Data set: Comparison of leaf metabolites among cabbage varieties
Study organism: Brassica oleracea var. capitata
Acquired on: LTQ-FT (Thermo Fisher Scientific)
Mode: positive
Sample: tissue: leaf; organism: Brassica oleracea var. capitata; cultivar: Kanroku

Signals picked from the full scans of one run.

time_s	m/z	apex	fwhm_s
1650	379.043	9.0e3	25
1650	540.928	8.8e3	45
1650	626.279	7.7e3	24
1652	308.000	1.6e4	23
1652	359.742	1.1e4	17
1652	1101.735	1.0e4	29
1652	391.284	9.6e3	26
1652	612.289	8.9e3	55
1652	811.439	8.7e3	50
1652	377.046	7.4e3	25
1654	359.752	1.3e4	23
1654	811.457	7.3e3	35
1656	224.185	1.7e4	13
1656	235.173	8.6e3	132
1663	199.029	1.2e4	17
1663	269.814	1.1e4	19
1663	324.207	8.5e3	8
1667	541.281	2.3e4	22
1667	249.206	1.8e4	18
1667	224.185	1.2e4	10
1670	382.029	2.5e4	57
1670	308.000	1.7e4	40
1670	309.997	1.4e4	57
1670	1124.600	8.3e3	113
1672	381.035	3.1e4	38
1672	810.955	8.8e3	35
1677	266.232	4.4e4	55
1677	541.280	2.0e4	13
1677	207.159	7.7e3	20
1679	249.206	1.4e4	21
1683	224.185	1.8e4	16
1683	142.097	1.4e4	35
1683	664.490	8.6e3	15
1688	470.357	3.2e4	232
1688	381.035	2.6e4	15
1688	143.118	8.2e3	22
1690	382.029	2.3e4	15
1690	611.263	9.3e3	25
1690	239.212	6.6e3	15
1692	1120.652	7.9e3	15
1692	609.318	5.0e3	19
1694	199.029	1.1e4	19
1696	376.042	4.9e4	159
1696	266.232	4.6e4	66
1696	611.277	7.0e3	15
1696	540.928	6.8e3	17
1696	818.395	6.1e3	19
1698	198.185	1.4e4	47
1700	382.029	1.9e4	26
1700	811.877	8.5e3	74
1703	541.281	2.1e4	23
1703	609.233	7.8e3	84
1703	726.325	7.1e3	88
1703	611.214	6.1e3	9
1705	249.206	1.9e4	13
1705	811.439	8.0e3	57
1707	381.035	3.3e4	38
1711	1495.831	1.5e4	123
1711	1101.736	1.1e4	26
1711	1141.658	8.4e3	30
1713	223.465	7.3e3	24
1718	611.264	7.9e3	24
1720	249.206	1.6e4	24
1720	812.418	1.4e4	40
1720	540.603	1.0e4	53
1722	1123.718	7.8e3	11
1728	379.043	1.0e4	49
1730	223.469	8.6e3	49
1730	223.466	7.7e3	16
1730	540.622	6.4e3	24
1730	1126.683	5.8e3	26
1732	1101.766	9.7e3	16
1732	195.087	7.0e3	13
1732	1119.767	6.9e3	35
1734	551.330	7.1e3	17
1736	545.943	1.1e4	33
1736	378.017	8.0e3	143
1738	249.206	1.6e4	19
1738	236.187	6.4e3	15
1741	382.029	2.7e4	16
1741	241.074	1.3e4	53
1741	540.927	9.4e3	24
1741	657.264	7.2e3	32
1743	378.039	4.8e4	201
1743	381.035	3.2e4	30
1743	376.020	1.0e4	115
1743	235.173	9.6e3	55
1745	377.047	7.9e3	20
1751	608.267	1.1e4	22
1751	611.264	9.6e3	29
1754	308.000	1.7e4	20
1754	224.185	1.6e4	19
1754	664.490	1.3e4	22
1756	249.206	1.3e4	18
1756	1101.736	1.2e4	31
1756	579.270	1.0e4	15
1756	381.026	6.8e3	20
1756	1118.793	6.2e3	21
1758	1141.656	1.0e4	33
1760	810.954	9.8e3	53
